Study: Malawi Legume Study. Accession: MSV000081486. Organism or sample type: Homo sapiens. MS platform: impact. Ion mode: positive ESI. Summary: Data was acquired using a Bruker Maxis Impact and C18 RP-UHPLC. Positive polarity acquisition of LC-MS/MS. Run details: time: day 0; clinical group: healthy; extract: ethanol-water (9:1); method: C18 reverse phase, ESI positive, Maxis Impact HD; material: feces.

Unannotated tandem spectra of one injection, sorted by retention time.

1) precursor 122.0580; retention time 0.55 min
{"ms2": [[104.010,0.07],[122.059,1.00]]}

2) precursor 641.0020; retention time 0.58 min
{"ms2": [[244.013,0.27],[340.835,0.25],[455.980,0.39],[475.983,0.24],[499.991,0.35],[505.072,0.26],[520.003,0.28],[567.520,0.25],[578.060,0.30],[582.004,0.31],[602.021,0.58],[603.053,0.24],[622.016,0.24],[641.008,1.00]]}

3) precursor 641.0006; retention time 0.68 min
{"ms2": [[168.001,0.13],[228.903,0.12],[325.966,0.10],[369.992,0.13],[473.198,0.13],[475.002,0.15],[518.029,0.11],[562.002,0.11],[582.017,0.13],[593.989,0.13],[602.023,0.59],[603.021,0.13],[617.983,0.13],[641.003,1.00]]}

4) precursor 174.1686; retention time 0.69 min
{"ms2": [[89.106,0.04],[110.099,0.03],[119.083,0.03],[131.108,0.05],[134.941,0.04],[139.005,0.03],[139.033,0.03],[150.015,0.05],[156.079,0.03],[156.139,1.00],[157.145,0.13],[159.001,0.04],[167.953,0.03],[174.167,0.20]]}

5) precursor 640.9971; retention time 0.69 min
{"ms2": [[302.978,0.24],[303.941,0.18],[327.966,0.21],[330.993,0.36],[334.083,0.18],[451.499,0.25],[455.986,0.32],[463.037,0.20],[538.001,0.19],[538.104,0.19],[597.977,0.19],[602.022,1.00],[622.025,0.26],[622.333,0.30]]}

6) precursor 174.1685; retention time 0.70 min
{"ms2": [[85.063,0.04],[89.105,0.04],[102.093,0.06],[112.988,0.03],[133.968,0.03],[150.009,0.04],[156.139,1.00],[157.140,0.17],[174.170,0.13]]}

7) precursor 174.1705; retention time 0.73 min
{"ms2": [[85.061,0.07],[102.091,0.06],[117.045,0.03],[118.940,0.04],[120.955,0.04],[137.099,0.03],[150.016,0.15],[151.042,0.06],[156.138,1.00],[157.143,0.19],[163.052,0.06],[172.208,0.04],[174.169,0.26]]}

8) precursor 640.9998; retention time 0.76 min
{"ms2": [[118.005,0.10],[207.111,0.11],[212.917,0.09],[363.807,0.09],[380.949,0.15],[385.462,0.11],[400.855,0.09],[453.195,0.14],[484.654,0.13],[582.021,0.14],[600.914,0.10],[602.020,0.90],[603.027,0.20],[641.008,1.00]]}

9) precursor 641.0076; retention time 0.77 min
{"ms2": [[271.934,0.10],[310.046,0.15],[334.100,0.12],[349.007,0.13],[401.733,0.10],[455.992,0.15],[522.005,0.14],[532.502,0.13],[539.982,0.16],[582.015,0.16],[601.963,0.14],[602.029,0.51],[603.031,0.12],[640.998,1.00]]}

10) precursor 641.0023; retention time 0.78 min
{"ms2": [[266.034,0.06],[277.987,0.06],[287.976,0.08],[303.042,0.09],[339.012,0.08],[369.021,0.05],[378.815,0.05],[394.959,0.07],[430.048,0.05],[517.994,0.06],[601.964,0.08],[602.024,0.30],[622.024,0.09],[640.999,1.00]]}

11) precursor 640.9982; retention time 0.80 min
{"ms2": [[227.958,0.11],[273.927,0.10],[302.133,0.15],[355.226,0.10],[356.986,0.10],[450.529,0.12],[476.973,0.12],[477.989,0.13],[569.390,0.13],[582.017,0.19],[602.028,0.52],[603.025,0.15],[622.029,0.14],[641.006,1.00]]}

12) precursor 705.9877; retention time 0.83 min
{"ms2": [[86.910,0.07],[320.978,0.09],[333.920,0.08],[412.929,0.07],[463.845,0.07],[602.037,0.11],[603.027,0.08],[623.029,0.10],[644.006,1.00],[645.017,0.24],[650.027,0.08],[686.844,0.07],[703.990,0.08],[705.988,0.22]]}

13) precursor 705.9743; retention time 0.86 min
{"ms2": [[150.186,0.10],[220.988,0.09],[285.016,0.08],[376.451,0.09],[435.987,0.09],[503.222,0.13],[547.622,0.07],[548.817,0.08],[582.026,0.11],[602.024,0.21],[622.021,0.18],[644.013,0.72],[645.016,0.24],[705.984,1.00]]}

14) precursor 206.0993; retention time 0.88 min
{"ms2": [[115.057,0.07],[118.063,0.13],[132.081,0.09],[142.069,0.04],[143.071,0.04],[144.080,0.19],[146.060,0.35],[147.061,0.03],[159.092,0.08],[170.060,0.09],[188.031,0.06],[188.072,1.00],[189.075,0.07]]}

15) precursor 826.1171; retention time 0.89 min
{"ms2": [[188.071,0.29],[189.072,0.06],[204.944,0.05],[205.097,0.40],[246.922,0.08],[393.974,0.05],[453.477,0.05],[455.979,0.06],[540.005,0.07],[622.028,1.00],[622.981,0.05],[623.037,0.13],[624.031,0.05],[645.010,0.05]]}

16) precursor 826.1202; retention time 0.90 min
{"ms2": [[159.091,0.04],[188.071,0.22],[205.096,0.31],[206.108,0.03],[269.940,0.05],[331.947,0.05],[393.973,0.05],[415.982,0.04],[455.988,0.04],[539.999,0.03],[621.792,0.04],[622.030,1.00],[623.026,0.15],[644.015,0.05]]}

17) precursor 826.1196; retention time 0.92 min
{"ms2": [[188.072,0.25],[205.073,0.04],[205.098,0.28],[540.001,0.03],[622.029,1.00],[623.034,0.20],[644.020,0.08]]}

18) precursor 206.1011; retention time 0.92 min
{"ms2": [[118.065,0.13],[130.065,0.03],[132.080,0.07],[144.080,0.10],[146.061,0.44],[147.063,0.04],[159.094,0.08],[170.060,0.08],[188.071,1.00],[189.073,0.11]]}

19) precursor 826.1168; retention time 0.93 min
{"ms2": [[146.059,0.04],[188.072,0.21],[203.056,0.06],[205.098,0.32],[206.102,0.08],[540.008,0.07],[558.008,0.05],[622.030,1.00],[623.035,0.21],[644.003,0.03],[644.028,0.04]]}

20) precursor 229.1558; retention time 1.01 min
{"ms2": [[86.094,0.33],[116.071,1.00],[176.973,0.06],[181.941,0.09],[182.024,0.06],[186.958,0.09],[196.138,0.09],[196.921,0.07],[198.972,0.08],[200.919,0.06],[201.036,0.14],[215.020,0.06],[219.029,0.07],[229.158,0.51]]}

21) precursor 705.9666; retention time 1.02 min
{"ms2": [[229.926,0.05],[326.090,0.05],[355.964,0.04],[363.926,0.04],[511.042,0.06],[561.065,0.05],[602.020,0.19],[622.026,0.11],[626.577,0.05],[644.011,1.00],[644.766,0.05],[644.987,0.09],[686.000,0.10],[705.974,0.32]]}

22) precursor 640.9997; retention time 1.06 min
{"ms2": [[132.045,0.08],[184.980,0.09],[350.304,0.09],[365.867,0.11],[374.944,0.13],[413.253,0.08],[471.985,0.07],[522.496,0.07],[582.014,0.12],[600.080,0.09],[601.854,0.11],[602.023,0.79],[633.022,0.09],[641.005,1.00]]}

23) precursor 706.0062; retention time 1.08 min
{"ms2": [[346.955,0.03],[451.278,0.03],[501.981,0.04],[529.824,0.03],[583.546,0.04],[602.024,0.16],[603.034,0.07],[622.026,0.05],[634.079,0.04],[641.493,0.04],[644.009,1.00],[645.013,0.18],[646.013,0.05],[677.982,0.04]]}

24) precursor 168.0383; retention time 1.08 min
{"ms2": [[84.960,1.00],[102.973,0.24],[120.977,0.10],[125.985,0.16],[126.988,0.08],[137.014,0.08],[140.026,0.10],[143.997,0.43],[151.008,0.21],[152.018,0.14],[161.982,0.07],[162.006,0.24],[164.031,0.08],[168.034,0.08]]}

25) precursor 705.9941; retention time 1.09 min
{"ms2": [[246.917,0.08],[312.970,0.09],[351.959,0.06],[393.971,0.08],[455.987,0.07],[602.021,0.14],[622.039,0.09],[632.929,0.06],[634.282,0.10],[644.007,1.00],[645.011,0.12],[646.003,0.07],[685.965,0.09],[705.991,0.61]]}

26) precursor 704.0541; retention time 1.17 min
{"ms2": [[80.935,0.09],[84.957,0.16],[174.900,0.10],[210.919,0.08],[338.876,0.11],[398.029,0.17],[438.527,0.09],[582.015,0.16],[602.021,0.38],[617.970,0.10],[622.031,0.29],[644.014,1.00],[644.997,0.14],[685.999,0.10]]}

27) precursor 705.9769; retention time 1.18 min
{"ms2": [[176.969,0.04],[314.892,0.04],[353.960,0.03],[386.975,0.03],[393.338,0.03],[593.271,0.04],[602.024,0.10],[614.419,0.03],[640.994,0.04],[644.013,1.00],[645.008,0.11],[645.998,0.04],[685.958,0.05],[705.979,0.49]]}

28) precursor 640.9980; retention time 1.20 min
{"ms2": [[232.987,0.10],[270.923,0.11],[271.929,0.09],[537.125,0.10],[540.011,0.10],[542.008,0.12],[558.018,0.09],[582.012,0.41],[601.963,0.10],[602.024,0.76],[603.034,0.23],[604.018,0.14],[622.034,0.11],[641.007,1.00]]}

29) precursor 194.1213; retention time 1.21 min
{"ms2": [[81.071,0.44],[100.947,0.25],[119.091,0.33],[120.051,0.47],[123.067,0.49],[135.045,1.00],[141.973,0.27],[150.032,0.22],[152.970,0.26],[167.938,0.26],[170.972,0.82],[172.951,0.29],[176.096,0.25]]}

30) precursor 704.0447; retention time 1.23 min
{"ms2": [[160.863,0.08],[245.935,0.12],[246.929,0.10],[307.953,0.07],[320.989,0.08],[448.789,0.07],[490.957,0.07],[538.044,0.06],[582.016,0.08],[602.020,0.37],[644.012,1.00],[645.030,0.17],[677.965,0.06],[685.983,0.08]]}

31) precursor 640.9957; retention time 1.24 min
{"ms2": [[271.942,0.12],[288.017,0.12],[290.012,0.11],[310.878,0.11],[312.941,0.12],[334.955,0.14],[402.009,0.12],[403.445,0.10],[453.532,0.10],[518.849,0.14],[533.920,0.12],[587.471,0.11],[602.025,0.58],[641.003,1.00]]}

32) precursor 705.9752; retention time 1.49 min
{"ms2": [[210.981,0.08],[252.927,0.07],[331.953,0.09],[352.953,0.08],[368.015,0.09],[386.992,0.08],[582.002,0.08],[582.034,0.09],[602.023,0.31],[644.011,1.00],[645.032,0.20],[666.963,0.11],[686.432,0.08],[705.985,0.50]]}

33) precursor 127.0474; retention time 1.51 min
{"ms2": [[82.063,0.17],[84.959,1.00],[85.062,0.15],[86.963,0.19],[97.993,0.12],[99.042,0.25],[102.968,0.12],[108.046,0.17],[110.060,0.13]]}

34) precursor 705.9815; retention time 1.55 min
{"ms2": [[273.999,0.06],[368.112,0.06],[395.809,0.06],[397.747,0.06],[436.046,0.06],[582.025,0.06],[601.860,0.05],[602.034,0.22],[603.057,0.07],[640.999,0.08],[643.863,0.06],[644.012,1.00],[645.010,0.22],[705.984,0.52]]}

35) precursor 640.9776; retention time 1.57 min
{"ms2": [[218.947,0.17],[255.026,0.21],[266.970,0.20],[273.021,0.17],[274.932,0.19],[282.048,0.20],[299.004,0.21],[392.983,0.22],[396.971,0.17],[472.959,0.17],[548.093,0.21],[554.521,0.18],[582.021,0.17],[602.022,1.00]]}

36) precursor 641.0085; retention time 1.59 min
{"ms2": [[391.046,0.14],[395.978,0.14],[397.966,0.13],[429.781,0.14],[455.985,0.15],[502.266,0.19],[519.015,0.14],[525.435,0.17],[527.175,0.13],[582.013,0.29],[602.029,0.67],[622.032,0.14],[637.973,0.16],[641.013,1.00]]}

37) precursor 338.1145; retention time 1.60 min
{"ms2": [[107.038,0.06],[114.092,0.29],[149.061,0.10],[178.081,0.07],[202.955,0.06],[206.118,0.84],[207.122,0.16],[219.049,0.06],[254.035,0.06],[282.028,0.07],[291.145,0.05],[332.221,0.05],[336.231,1.00],[338.109,0.29]]}

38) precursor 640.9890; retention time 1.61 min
{"ms2": [[191.960,0.14],[317.993,0.15],[353.972,0.14],[478.022,0.14],[479.975,0.25],[515.916,0.14],[521.034,0.19],[534.045,0.15],[540.047,0.14],[562.008,0.14],[582.023,0.18],[602.020,1.00],[603.027,0.20],[637.795,0.21]]}

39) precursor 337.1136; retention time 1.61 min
{"ms2": [[113.940,0.06],[167.041,0.06],[178.086,0.08],[188.181,0.13],[205.835,0.08],[206.118,1.00],[207.120,0.11],[209.051,0.07],[244.070,0.08],[265.884,0.08],[276.156,0.06],[282.022,0.07],[315.940,0.06],[319.152,0.06]]}

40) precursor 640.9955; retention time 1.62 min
{"ms2": [[257.118,0.11],[267.945,0.12],[287.985,0.11],[313.980,0.11],[329.952,0.10],[385.130,0.11],[435.994,0.10],[455.983,0.15],[521.998,0.13],[540.021,0.15],[584.021,0.10],[601.978,0.11],[602.030,0.63],[640.999,1.00]]}

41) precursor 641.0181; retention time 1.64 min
{"ms2": [[146.032,0.33],[164.956,0.31],[332.334,0.38],[382.392,0.31],[383.063,0.32],[480.518,0.32],[490.079,0.43],[519.997,0.52],[542.001,0.43],[601.806,0.32],[602.021,1.00],[615.970,0.38],[622.030,0.39],[637.730,0.35]]}

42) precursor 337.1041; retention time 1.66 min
{"ms2": [[110.117,0.03],[120.066,0.05],[128.117,0.06],[129.101,0.03],[176.990,0.03],[206.056,0.03],[206.119,0.09],[219.210,0.03],[228.058,0.03],[277.218,0.03],[310.053,0.03],[315.047,0.03],[335.140,0.03],[337.107,1.00]]}

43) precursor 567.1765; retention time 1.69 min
{"ms2": [[157.004,0.10],[181.056,0.09],[234.933,0.09],[241.088,0.10],[259.074,0.28],[277.090,0.47],[295.082,0.11],[314.067,0.09],[344.131,0.13],[433.425,0.10],[435.118,0.11],[460.045,0.10],[462.096,0.09],[567.181,1.00]]}

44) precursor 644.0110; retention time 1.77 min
{"ms2": [[181.968,0.01],[186.963,0.01],[241.872,0.01],[321.120,0.02],[327.165,0.02],[471.195,0.02],[518.007,0.01],[540.013,0.02],[602.024,0.06],[640.959,0.02],[641.003,0.15],[641.510,0.05],[642.026,0.02],[644.011,1.00]]}

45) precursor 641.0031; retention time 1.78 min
{"ms2": [[86.963,0.21],[159.008,0.16],[248.986,0.17],[259.081,0.14],[270.906,0.23],[288.982,0.14],[345.041,0.15],[520.156,0.16],[526.969,0.14],[554.032,0.17],[602.026,0.83],[603.033,0.20],[639.333,0.18],[640.999,1.00]]}

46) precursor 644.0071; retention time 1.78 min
{"ms2": [[294.944,0.01],[332.944,0.01],[438.465,0.02],[461.491,0.01],[469.100,0.01],[542.018,0.02],[562.004,0.01],[602.025,0.06],[603.018,0.02],[640.942,0.02],[641.005,0.19],[641.347,0.01],[641.507,0.07],[644.009,1.00]]}

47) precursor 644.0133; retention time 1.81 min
{"ms2": [[274.939,0.02],[290.923,0.01],[481.997,0.01],[496.987,0.01],[521.985,0.01],[536.845,0.01],[589.966,0.01],[602.023,0.06],[622.022,0.01],[630.993,0.01],[641.005,0.15],[641.466,0.02],[641.512,0.05],[644.013,1.00]]}

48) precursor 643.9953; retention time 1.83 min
{"ms2": [[273.035,0.14],[289.865,0.16],[331.953,0.13],[397.073,0.13],[435.972,0.18],[457.990,0.15],[518.005,0.29],[519.003,0.15],[540.008,0.17],[561.997,0.21],[562.026,0.18],[602.022,0.93],[641.007,1.00],[641.496,0.32]]}

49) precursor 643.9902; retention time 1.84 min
{"ms2": [[125.989,0.08],[234.944,0.07],[422.979,0.08],[427.995,0.08],[455.988,0.09],[542.004,0.08],[566.604,0.08],[580.120,0.08],[600.863,0.08],[602.013,0.29],[603.034,0.08],[641.001,1.00],[641.514,0.35],[642.015,0.08]]}

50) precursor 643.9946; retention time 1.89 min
{"ms2": [[147.951,0.08],[284.040,0.08],[333.951,0.09],[339.108,0.08],[380.947,0.09],[424.198,0.09],[556.624,0.08],[562.010,0.09],[582.409,0.12],[602.024,0.27],[603.058,0.08],[622.019,0.15],[641.007,1.00],[641.511,0.28]]}

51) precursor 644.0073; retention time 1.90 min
{"ms2": [[109.896,0.02],[396.981,0.02],[455.991,0.01],[517.909,0.02],[538.017,0.01],[550.111,0.01],[602.026,0.09],[604.032,0.01],[622.035,0.01],[637.316,0.01],[641.006,0.22],[641.502,0.06],[642.273,0.01],[644.009,1.00]]}

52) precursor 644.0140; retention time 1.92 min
{"ms2": [[206.082,0.02],[227.182,0.01],[450.022,0.01],[456.446,0.02],[551.001,0.01],[585.125,0.01],[602.024,0.04],[602.757,0.02],[603.028,0.02],[641.003,0.21],[641.266,0.03],[641.498,0.03],[641.995,0.02],[644.012,1.00]]}

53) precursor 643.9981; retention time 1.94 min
{"ms2": [[189.065,0.13],[204.974,0.13],[499.984,0.15],[502.009,0.14],[518.001,0.13],[542.009,0.25],[562.014,0.21],[582.020,0.37],[602.023,1.00],[603.033,0.22],[617.955,0.19],[637.972,0.13],[641.005,0.93],[641.504,0.67]]}

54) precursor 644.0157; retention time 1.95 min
{"ms2": [[123.999,0.01],[278.109,0.01],[338.002,0.01],[373.966,0.01],[464.006,0.01],[549.500,0.01],[602.018,0.06],[603.023,0.02],[640.839,0.01],[640.999,0.22],[641.420,0.02],[641.497,0.06],[642.009,0.03],[644.009,1.00]]}

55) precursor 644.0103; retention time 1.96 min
{"ms2": [[215.146,0.01],[459.995,0.02],[469.989,0.02],[505.484,0.01],[582.002,0.02],[601.961,0.01],[602.025,0.06],[622.042,0.02],[637.968,0.02],[641.005,0.21],[641.510,0.04],[641.995,0.02],[642.021,0.02],[644.011,1.00]]}

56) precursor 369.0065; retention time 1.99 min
{"ms2": [[135.111,0.92],[146.065,0.89],[187.974,0.79],[197.026,0.89],[204.095,0.79],[213.004,0.87],[245.935,0.95],[247.933,0.95],[271.935,1.00],[275.039,1.00],[285.953,0.79],[332.000,0.87],[338.718,0.84],[357.271,0.92]]}

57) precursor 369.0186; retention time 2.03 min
{"ms2": [[80.948,0.51],[118.982,0.57],[217.114,0.52],[229.920,0.63],[241.070,0.51],[247.933,1.00],[258.016,0.51],[264.928,0.82],[284.944,0.63],[311.161,0.49],[318.999,0.95],[338.002,0.58],[348.720,0.60],[360.009,0.72]]}

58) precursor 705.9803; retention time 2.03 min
{"ms2": [[346.888,0.09],[371.963,0.10],[452.857,0.10],[462.025,0.10],[509.956,0.14],[553.952,0.09],[602.022,0.09],[603.019,0.12],[622.030,0.22],[643.908,0.12],[644.017,1.00],[644.224,0.10],[645.012,0.30],[686.491,0.09]]}

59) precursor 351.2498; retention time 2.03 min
{"ms2": [[129.112,0.08],[149.059,0.10],[186.172,0.10],[202.208,0.10],[206.041,0.13],[206.119,1.00],[207.121,0.32],[211.011,0.08],[237.022,0.09],[241.033,0.08],[299.831,0.10],[340.704,0.09],[345.198,0.10],[348.433,0.11]]}

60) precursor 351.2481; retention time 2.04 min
{"ms2": [[128.108,0.32],[149.056,0.13],[193.150,0.12],[206.121,0.98],[207.124,0.32],[271.007,0.11],[299.980,0.12],[328.741,0.14],[331.223,0.12],[332.279,0.12],[341.080,0.15],[349.136,0.14],[349.183,0.16],[351.249,1.00]]}

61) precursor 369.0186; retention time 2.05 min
{"ms2": [[127.044,0.84],[247.934,0.91],[254.920,0.89],[299.982,0.70],[308.915,1.00],[314.125,0.84],[318.003,0.77],[318.733,0.70],[322.186,0.70],[336.050,0.77],[338.005,0.77],[348.762,0.77],[357.943,0.95],[367.025,0.77]]}

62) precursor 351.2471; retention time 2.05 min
{"ms2": [[86.060,0.07],[128.109,0.10],[143.009,0.13],[149.055,0.10],[156.040,0.14],[206.120,1.00],[207.119,0.27],[247.928,0.08],[287.058,0.09],[329.063,0.08],[334.196,0.08],[348.720,0.09],[349.189,0.17],[351.251,0.58]]}

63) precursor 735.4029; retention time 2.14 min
{"ms2": [[141.104,0.05],[169.096,0.18],[177.091,0.05],[266.149,0.13],[274.140,0.11],[337.224,0.12],[365.223,0.06],[371.193,0.24],[372.196,0.12],[373.205,0.07],[505.205,0.05],[622.020,0.08],[664.364,0.06],[735.405,1.00]]}

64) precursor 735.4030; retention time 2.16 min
{"ms2": [[141.101,0.15],[169.097,0.18],[171.112,0.10],[195.113,0.10],[266.150,0.16],[274.139,0.25],[338.227,0.14],[371.191,1.00],[372.199,0.17],[452.035,0.10],[625.027,0.11],[644.010,0.13],[664.371,0.20],[735.406,0.84]]}

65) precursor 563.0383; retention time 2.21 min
{"ms2": [[75.044,0.05],[207.138,0.05],[271.032,0.07],[293.015,1.00],[294.014,0.11],[295.011,0.06],[311.022,0.13],[347.050,0.04],[363.019,0.05],[374.125,0.04],[408.989,0.04],[439.168,0.04],[452.473,0.05],[520.078,0.05]]}

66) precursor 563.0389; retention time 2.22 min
{"ms2": [[192.016,0.04],[271.094,0.04],[293.014,1.00],[294.023,0.11],[295.013,0.18],[295.113,0.04],[296.005,0.04],[311.020,0.04],[313.024,0.06],[315.018,0.04],[327.005,0.04],[344.998,0.06],[363.006,0.04],[437.000,0.04]]}

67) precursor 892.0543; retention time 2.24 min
{"ms2": [[156.011,0.11],[157.015,0.05],[270.981,0.04],[271.033,0.44],[272.034,0.07],[273.027,0.03],[287.944,0.03],[540.010,0.07],[622.029,1.00],[623.031,0.09],[624.035,0.04]]}

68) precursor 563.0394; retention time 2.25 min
{"ms2": [[127.044,0.10],[156.012,0.13],[271.037,0.11],[293.010,1.00],[295.008,0.16],[327.000,0.11],[337.843,0.16],[363.021,0.23],[387.181,0.10],[413.504,0.10],[430.305,0.11],[430.699,0.14],[441.006,0.11],[448.131,0.10]]}

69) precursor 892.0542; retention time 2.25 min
{"ms2": [[156.012,0.20],[269.932,0.04],[270.987,0.03],[271.033,0.50],[272.031,0.11],[393.967,0.05],[475.991,0.04],[477.990,0.06],[539.989,0.06],[541.005,0.03],[567.123,0.03],[622.029,1.00],[623.032,0.20],[682.318,0.04]]}

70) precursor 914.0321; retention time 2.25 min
{"ms2": [[87.980,0.10],[126.032,0.09],[226.124,0.10],[293.015,1.00],[294.025,0.19],[371.361,0.10],[449.897,0.10],[454.953,0.12],[591.107,0.12],[622.025,0.09],[641.191,0.09],[644.009,0.20],[653.997,0.10],[728.725,0.10]]}

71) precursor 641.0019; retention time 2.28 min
{"ms2": [[217.106,0.09],[309.003,0.11],[331.717,0.11],[363.109,0.10],[381.986,0.10],[393.973,0.12],[455.984,0.11],[501.014,0.11],[540.007,0.13],[542.010,0.29],[554.945,0.10],[582.026,0.11],[602.039,0.41],[640.997,1.00]]}

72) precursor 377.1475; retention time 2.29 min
{"ms2": [[85.049,0.08],[117.055,0.13],[149.061,0.08],[167.025,0.10],[172.081,0.09],[175.086,0.09],[243.054,0.09],[243.087,0.49],[247.969,0.08],[282.997,0.09],[329.069,0.09],[351.238,0.09],[354.821,0.09],[377.149,1.00]]}

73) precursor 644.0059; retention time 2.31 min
{"ms2": [[185.952,0.03],[247.934,0.03],[431.894,0.03],[435.993,0.03],[448.157,0.03],[452.856,0.03],[478.001,0.03],[582.024,0.05],[599.976,0.03],[602.019,0.11],[637.967,0.05],[641.001,0.25],[641.507,0.08],[644.008,1.00]]}

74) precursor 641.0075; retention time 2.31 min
{"ms2": [[204.089,0.14],[219.192,0.12],[228.910,0.21],[344.982,0.13],[397.983,0.12],[517.255,0.15],[517.991,0.14],[528.974,0.12],[538.006,0.13],[565.842,0.12],[582.023,0.31],[602.021,0.76],[603.021,0.16],[641.006,1.00]]}

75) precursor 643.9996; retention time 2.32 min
{"ms2": [[124.104,0.16],[212.920,0.19],[243.943,0.23],[393.976,0.16],[477.975,0.18],[502.990,0.15],[540.008,0.27],[581.947,0.19],[582.021,0.37],[602.027,0.96],[622.035,0.26],[637.970,0.19],[641.004,1.00],[641.502,0.32]]}

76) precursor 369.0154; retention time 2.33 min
{"ms2": [[135.119,0.59],[216.061,0.52],[227.920,0.78],[244.929,0.59],[245.935,0.70],[247.925,0.78],[302.122,0.69],[311.936,0.98],[315.002,0.61],[330.344,0.61],[349.008,1.00],[351.076,0.78],[359.182,0.67],[360.006,0.72]]}

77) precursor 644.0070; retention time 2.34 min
{"ms2": [[246.922,0.03],[348.012,0.06],[413.985,0.05],[460.005,0.05],[542.005,0.05],[575.114,0.04],[578.300,0.04],[582.029,0.05],[602.019,0.11],[603.109,0.04],[641.003,0.22],[641.423,0.04],[641.503,0.09],[644.012,1.00]]}

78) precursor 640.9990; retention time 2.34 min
{"ms2": [[131.009,0.10],[459.973,0.13],[515.072,0.10],[518.000,0.14],[522.121,0.11],[531.801,0.11],[539.715,0.12],[551.965,0.11],[562.018,0.13],[564.991,0.16],[601.969,0.16],[602.027,1.00],[630.773,0.11],[638.278,0.12]]}

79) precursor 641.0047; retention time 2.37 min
{"ms2": [[285.073,0.13],[290.007,0.14],[307.137,0.11],[334.101,0.13],[373.967,0.16],[455.985,0.12],[517.998,0.13],[542.008,0.13],[558.147,0.18],[582.027,0.12],[602.029,0.92],[621.955,0.21],[638.957,0.12],[641.006,1.00]]}

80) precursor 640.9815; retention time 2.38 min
{"ms2": [[164.965,0.10],[207.957,0.11],[249.114,0.10],[495.280,0.10],[518.004,0.17],[538.521,0.10],[540.002,0.13],[562.008,0.29],[582.008,0.14],[599.951,0.11],[602.027,1.00],[622.027,0.14],[626.673,0.12],[638.575,0.11]]}

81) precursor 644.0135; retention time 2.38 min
{"ms2": [[269.940,0.03],[270.916,0.03],[375.112,0.04],[402.170,0.04],[408.174,0.03],[496.393,0.03],[517.993,0.05],[538.032,0.03],[541.429,0.04],[582.032,0.03],[602.019,0.14],[641.013,0.14],[641.503,0.06],[644.013,1.00]]}

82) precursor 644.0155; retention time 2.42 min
{"ms2": [[246.913,0.02],[248.996,0.03],[311.009,0.03],[455.985,0.03],[474.806,0.03],[493.298,0.03],[517.997,0.03],[525.673,0.02],[559.178,0.03],[602.023,0.10],[637.965,0.03],[640.994,0.15],[642.019,0.02],[644.011,1.00]]}

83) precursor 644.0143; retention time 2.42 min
{"ms2": [[247.932,0.03],[302.904,0.02],[434.923,0.03],[445.655,0.02],[451.203,0.03],[478.989,0.02],[542.019,0.02],[584.936,0.03],[602.026,0.11],[637.961,0.03],[641.005,0.29],[641.500,0.10],[642.007,0.06],[644.010,1.00]]}

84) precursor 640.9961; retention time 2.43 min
{"ms2": [[247.934,0.11],[291.939,0.11],[311.984,0.12],[371.965,0.12],[393.974,0.18],[457.987,0.11],[475.998,0.11],[538.012,0.12],[582.017,0.13],[602.022,0.61],[603.012,0.14],[622.033,0.11],[637.976,0.14],[641.001,1.00]]}

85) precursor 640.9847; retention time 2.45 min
{"ms2": [[189.048,0.12],[245.942,0.21],[248.985,0.14],[345.055,0.12],[373.960,0.14],[373.984,0.15],[395.961,0.11],[402.895,0.13],[415.666,0.15],[477.977,0.12],[576.724,0.11],[583.037,0.12],[602.024,1.00],[622.017,0.21]]}

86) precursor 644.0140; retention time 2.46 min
{"ms2": [[212.920,0.06],[311.945,0.07],[477.085,0.04],[518.005,0.07],[601.875,0.04],[602.022,0.14],[603.029,0.06],[606.751,0.04],[632.209,0.04],[640.331,0.04],[641.008,0.14],[641.502,0.10],[642.002,0.05],[644.010,1.00]]}

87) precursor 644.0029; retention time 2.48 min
{"ms2": [[75.046,0.04],[235.102,0.04],[242.149,0.03],[278.705,0.07],[326.176,0.03],[391.015,0.04],[602.026,0.21],[603.032,0.03],[605.180,0.03],[637.977,0.03],[641.006,0.27],[641.503,0.05],[642.014,0.04],[644.008,1.00]]}

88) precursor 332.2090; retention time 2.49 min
{"ms2": [[84.091,0.31],[85.026,0.35],[112.030,0.20],[140.075,0.21],[149.062,1.00],[153.091,0.58],[166.120,0.24],[171.099,0.34],[189.114,0.89],[241.130,0.25],[262.929,0.24],[274.007,0.27],[291.089,0.24],[308.976,0.24]]}

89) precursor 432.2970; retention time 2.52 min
{"ms2": [[85.026,0.07],[116.067,0.08],[136.100,0.07],[144.102,0.09],[174.984,0.07],[219.016,0.09],[220.967,0.07],[289.012,0.08],[304.126,0.07],[327.971,0.07],[335.198,0.09],[363.035,0.07],[403.195,0.09],[432.299,1.00]]}

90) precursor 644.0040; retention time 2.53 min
{"ms2": [[210.958,0.03],[213.123,0.05],[215.133,0.03],[313.935,0.03],[517.985,0.03],[562.006,0.03],[602.027,0.20],[603.024,0.05],[611.176,0.03],[637.960,0.03],[640.996,0.23],[641.503,0.08],[642.010,0.03],[644.010,1.00]]}

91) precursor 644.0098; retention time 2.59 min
{"ms2": [[213.119,0.03],[267.942,0.03],[306.032,0.03],[317.992,0.05],[472.085,0.03],[518.005,0.03],[588.616,0.03],[602.015,0.11],[603.013,0.03],[622.026,0.03],[641.003,0.22],[641.501,0.06],[641.995,0.04],[644.012,1.00]]}
